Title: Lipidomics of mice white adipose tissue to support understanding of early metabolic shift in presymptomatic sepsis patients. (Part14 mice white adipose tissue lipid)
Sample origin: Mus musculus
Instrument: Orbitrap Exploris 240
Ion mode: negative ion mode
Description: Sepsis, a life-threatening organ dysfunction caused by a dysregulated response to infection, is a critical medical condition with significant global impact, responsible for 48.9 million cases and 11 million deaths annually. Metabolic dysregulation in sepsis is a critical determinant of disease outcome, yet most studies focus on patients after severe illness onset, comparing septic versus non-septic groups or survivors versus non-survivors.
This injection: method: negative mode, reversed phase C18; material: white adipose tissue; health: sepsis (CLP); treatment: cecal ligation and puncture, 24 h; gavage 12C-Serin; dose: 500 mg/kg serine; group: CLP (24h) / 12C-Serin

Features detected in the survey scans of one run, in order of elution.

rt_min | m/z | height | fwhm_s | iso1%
14.44 | 1302.245 | 3.3e5 | 5 | 126
14.44 | 856.687 | 3.1e5 | 3 | 52
14.44 | 1301.245 | 2.5e5 | 6 | -
14.44 | 1343.161 | 2.3e5 | 15 | -
14.44 | 1223.223 | 1.9e5 | 6 | 116
14.45 | 1097.200 | 1.3e6 | 4 | 96
14.45 | 1187.252 | 1.3e6 | 3 | 112
14.45 | 1485.236 | 1.0e6 | 7 | 133
14.45 | 1474.206 | 9.3e5 | 7 | -
14.45 | 1225.227 | 3.0e5 | 5 | 88
14.45 | 650.609 | 1.8e5 | 3 | -
14.45 | 1264.141 | 1.8e5 | 6 | 104
14.45 | 861.705 | 1.7e5 | 5 | -
14.46 | 1235.256 | 1.1e6 | 5 | 70
14.46 | 1099.273 | 9.2e5 | 4 | 100
14.46 | 1458.204 | 7.0e5 | 7 | 106
14.46 | 1277.100 | 6.1e5 | 4 | 120
14.46 | 965.194 | 5.9e5 | 5 | 93
14.46 | 1357.190 | 5.9e5 | 4 | -
14.46 | 1370.154 | 5.7e5 | 27 | -
14.46 | 1495.270 | 5.4e5 | 5 | 88
14.46 | 1457.203 | 4.7e5 | 8 | -
14.46 | 1173.289 | 4.1e5 | 4 | 117
14.46 | 1266.233 | 3.4e5 | 9 | 85
14.46 | 299.044 | 2.9e5 | 3 | -
14.46 | 876.146 | 2.9e5 | 5 | 65
14.46 | 1026.255 | 2.9e5 | 3 | 84
14.46 | 875.145 | 2.7e5 | 5 | -
14.46 | 1254.219 | 2.7e5 | 18 | -
14.46 | 508.876 | 2.3e5 | 5 | -
14.46 | 1025.252 | 2.2e5 | 5 | -
14.46 | 582.880 | 2.2e5 | 8 | -
14.46 | 1446.244 | 1.9e5 | 7 | 90
14.46 | 1089.127 | 1.8e5 | 10 | -
14.46 | 804.107 | 1.5e5 | 3 | -
14.47 | 241.056 | 1.2e6 | 3 | -
14.47 | 1353.194 | 8.7e5 | 5 | -
14.47 | 1421.345 | 8.0e5 | 4 | 113
14.47 | 1233.257 | 7.7e5 | 5 | 110
14.47 | 203.087 | 7.3e5 | 4 | -
14.47 | 1297.220 | 6.5e5 | 12 | 59
14.47 | 1340.264 | 6.4e5 | 6 | 60
14.47 | 1367.151 | 4.9e5 | 6 | 113
14.47 | 298.047 | 4.2e5 | 4 | -
14.47 | 1372.170 | 3.4e5 | 27 | -
14.47 | 1395.572 | 3.0e5 | 3 | 138
14.47 | 1408.323 | 2.5e5 | 4 | 128
14.47 | 877.216 | 2.4e5 | 5 | 70
14.47 | 803.197 | 2.3e5 | 4 | 69
14.47 | 951.234 | 2.0e5 | 5 | 87
14.47 | 288.936 | 2.0e5 | 33 | -
14.47 | 452.923 | 2.0e5 | 4 | -
14.47 | 201.071 | 1.7e5 | 4 | -
14.48 | 203.074 | 2.4e5 | 5 | -
14.48 | 1263.143 | 2.1e5 | 5 | -
14.48 | 1443.233 | 2.0e5 | 7 | 119
14.48 | 1359.188 | 1.9e5 | 5 | -
14.48 | 1240.143 | 1.8e5 | 5 | -
14.48 | 609.557 | 1.7e5 | 32 | 46
14.48 | 424.911 | 1.4e5 | 5 | -
14.49 | 1475.209 | 1.1e6 | 7 | -
14.49 | 1489.229 | 6.2e5 | 6 | 77
14.49 | 1494.265 | 4.5e5 | 5 | -
14.49 | 1497.263 | 3.6e5 | 5 | 74
14.50 | 1484.235 | 8.3e5 | 7 | -
14.50 | 873.706 | 2.0e5 | 8 | -
14.51 | 682.591 | 3.8e5 | 4 | -
14.51 | 709.609 | 2.2e5 | 3 | -
14.53 | 261.892 | 1.7e5 | 9 | -
14.55 | 1361.209 | 6.5e5 | 6 | 111
14.55 | 1285.194 | 6.3e5 | 10 | 83
14.55 | 1283.194 | 4.1e5 | 10 | 113
14.55 | 1382.110 | 2.8e5 | 5 | 113
14.55 | 1374.081 | 1.8e5 | 5 | 115
14.55 | 207.837 | 1.8e5 | 5 | -
14.55 | 219.845 | 1.7e5 | 10 | -
14.55 | 205.840 | 1.7e5 | 5 | -
14.55 | 221.842 | 1.5e5 | 6 | -
14.57 | 1384.110 | 5.1e5 | 4 | 81
14.57 | 1444.077 | 2.1e5 | 5 | 82
14.58 | 1312.208 | 4.8e5 | 9 | 77
14.58 | 1371.167 | 2.6e5 | 9 | -
14.58 | 1451.265 | 1.5e5 | 11 | -
14.59 | 1161.165 | 9.8e5 | 7 | -
14.60 | 1233.257 | 1.2e6 | 5 | 111
14.60 | 1352.230 | 1.1e6 | 4 | 77
14.60 | 1332.172 | 6.3e5 | 5 | 94
14.60 | 1331.306 | 5.6e5 | 4 | -
14.60 | 1360.261 | 3.1e5 | 3 | -
14.60 | 1115.211 | 2.2e5 | 9 | -
14.60 | 1227.225 | 1.9e5 | 6 | -
14.60 | 1259.343 | 1.5e5 | 3 | 94
14.61 | 1340.190 | 9.7e5 | 4 | 109
14.61 | 1332.307 | 7.9e5 | 4 | 105
14.61 | 1350.232 | 7.3e5 | 4 | 104
14.61 | 1330.172 | 3.9e5 | 5 | 103
14.61 | 1027.161 | 2.8e5 | 10 | 73
14.61 | 1427.338 | 1.7e5 | 4 | -
14.62 | 1097.201 | 5.5e5 | 7 | 109
14.62 | 1383.297 | 3.8e5 | 4 | 69
14.62 | 1382.300 | 2.6e5 | 4 | -
14.62 | 1381.302 | 1.8e5 | 3 | -
14.63 | 1225.227 | 3.6e5 | 6 | 74
14.63 | 1301.244 | 3.4e5 | 7 | 120
14.63 | 1223.228 | 2.3e5 | 6 | 114
14.64 | 1324.142 | 1.8e5 | 3 | 63
14.67 | 1253.215 | 4.8e5 | 18 | -
14.67 | 670.591 | 2.9e5 | 4 | 52
14.67 | 877.215 | 2.7e5 | 5 | 84
14.67 | 1372.155 | 1.4e5 | 5 | -
14.69 | 1486.354 | 1.3e6 | 5 | 115
14.69 | 680.620 | 1.2e6 | 4 | 47
14.69 | 1397.236 | 1.2e6 | 6 | 125
14.69 | 1293.224 | 1.2e6 | 4 | 106
14.69 | 240.059 | 7.9e5 | 3 | -
14.69 | 1173.289 | 7.4e5 | 3 | 95
14.69 | 241.057 | 6.3e5 | 3 | -
14.69 | 298.047 | 3.8e5 | 3 | -
14.69 | 1496.364 | 3.4e5 | 3 | 81
14.69 | 1298.220 | 3.2e5 | 4 | 74
14.69 | 1248.308 | 2.8e5 | 3 | 81
14.69 | 951.233 | 2.5e5 | 4 | 89
14.69 | 1099.272 | 2.4e5 | 4 | 87
14.69 | 1470.122 | 2.4e5 | 3 | 106
14.69 | 299.044 | 2.4e5 | 3 | -
14.69 | 1471.561 | 2.2e5 | 3 | -
14.69 | 1495.359 | 2.1e5 | 5 | -
14.69 | 1482.343 | 2.1e5 | 3 | 120
14.69 | 1247.308 | 2.0e5 | 4 | -
14.69 | 1473.121 | 1.7e5 | 5 | -
14.69 | 697.610 | 1.6e5 | 4 | -
14.69 | 876.146 | 1.5e5 | 6 | -
14.70 | 1221.132 | 7.6e5 | 5 | 51
14.70 | 203.087 | 4.8e5 | 4 | -
14.70 | 387.097 | 4.2e5 | 4 | 33
14.70 | 1312.187 | 4.1e5 | 3 | -
14.70 | 1025.252 | 1.7e5 | 5 | 68
14.70 | 203.074 | 1.6e5 | 4 | -
14.71 | 744.139 | 6.5e5 | 7 | 72
14.71 | 1235.151 | 1.9e5 | 5 | 116
14.71 | 1429.117 | 1.6e5 | 12 | -
14.72 | 743.139 | 8.5e5 | 6 | -
14.75 | 1296.168 | 2.0e5 | 3 | 109
14.75 | 1452.262 | 1.9e5 | 8 | 119
14.75 | 1374.247 | 1.4e5 | 7 | 113
14.75 | 1306.203 | 1.4e5 | 3 | -
14.76 | 1311.199 | 3.7e5 | 12 | -
14.76 | 1298.172 | 3.5e5 | 3 | 82
14.76 | 1313.212 | 2.1e5 | 12 | 68
14.77 | 1434.212 | 1.8e5 | 9 | 118
14.78 | 215.868 | 1.8e5 | 7 | -
14.79 | 784.403 | 2.8e5 | 4 | 51
14.79 | 794.432 | 2.6e5 | 4 | 46
14.79 | 713.575 | 2.3e5 | 4 | 37
14.79 | 219.845 | 2.2e5 | 7 | -
14.79 | 261.892 | 2.1e5 | 7 | -
14.81 | 221.842 | 2.0e5 | 7 | -
14.81 | 205.840 | 2.0e5 | 7 | -
14.81 | 207.837 | 1.9e5 | 8 | -
14.81 | 502.137 | 1.6e5 | 7 | 30
14.81 | 263.889 | 1.4e5 | 7 | -
14.82 | 1173.290 | 2.6e5 | 4 | 105
14.83 | 1301.245 | 3.9e5 | 7 | 119
14.83 | 1324.143 | 1.5e5 | 3 | 74
14.84 | 1223.228 | 2.4e5 | 6 | 119
14.84 | 1295.223 | 1.5e5 | 6 | 65
14.85 | 1416.222 | 1.3e6 | 3 | 86
14.85 | 1097.201 | 7.5e5 | 6 | 106
14.85 | 1414.224 | 7.3e5 | 3 | 107
14.85 | 1424.251 | 4.4e5 | 3 | 124
14.85 | 1405.325 | 4.3e5 | 3 | 127
14.85 | 1225.226 | 3.8e5 | 7 | 77
14.85 | 1406.192 | 3.7e5 | 3 | 115
14.85 | 1405.197 | 2.5e5 | 3 | -
14.86 | 1312.208 | 2.9e5 | 12 | -
14.86 | 1443.187 | 2.3e5 | 21 | -
14.86 | 875.145 | 2.0e5 | 7 | -
14.86 | 877.144 | 2.0e5 | 6 | 50
14.86 | 876.145 | 1.8e5 | 6 | -
14.87 | 1087.127 | 4.1e5 | 6 | -
14.87 | 1085.128 | 3.8e5 | 6 | -
14.87 | 1369.150 | 3.8e5 | 5 | -
14.87 | 1367.142 | 2.6e5 | 5 | -
14.87 | 1371.149 | 2.1e5 | 5 | 62
14.87 | 1456.318 | 1.9e5 | 4 | 125
14.88 | 1025.161 | 3.4e5 | 7 | 97
14.88 | 803.105 | 1.8e5 | 9 | -
14.89 | 224.027 | 1.1e6 | 4 | 11
14.89 | 297.047 | 1.1e6 | 4 | -
14.89 | 225.025 | 8.1e5 | 4 | -
14.89 | 240.059 | 3.0e5 | 4 | -
14.89 | 951.233 | 2.5e5 | 4 | 74
14.89 | 1247.308 | 2.4e5 | 5 | 106
14.89 | 241.056 | 2.2e5 | 5 | -
14.89 | 298.047 | 2.1e5 | 3 | -
14.89 | 1025.251 | 2.0e5 | 4 | 84
14.89 | 1321.327 | 1.7e5 | 6 | -
14.89 | 299.043 | 1.6e5 | 3 | -
14.89 | 1444.184 | 1.4e5 | 21 | -
14.90 | 1338.269 | 1.1e6 | 15 | 101
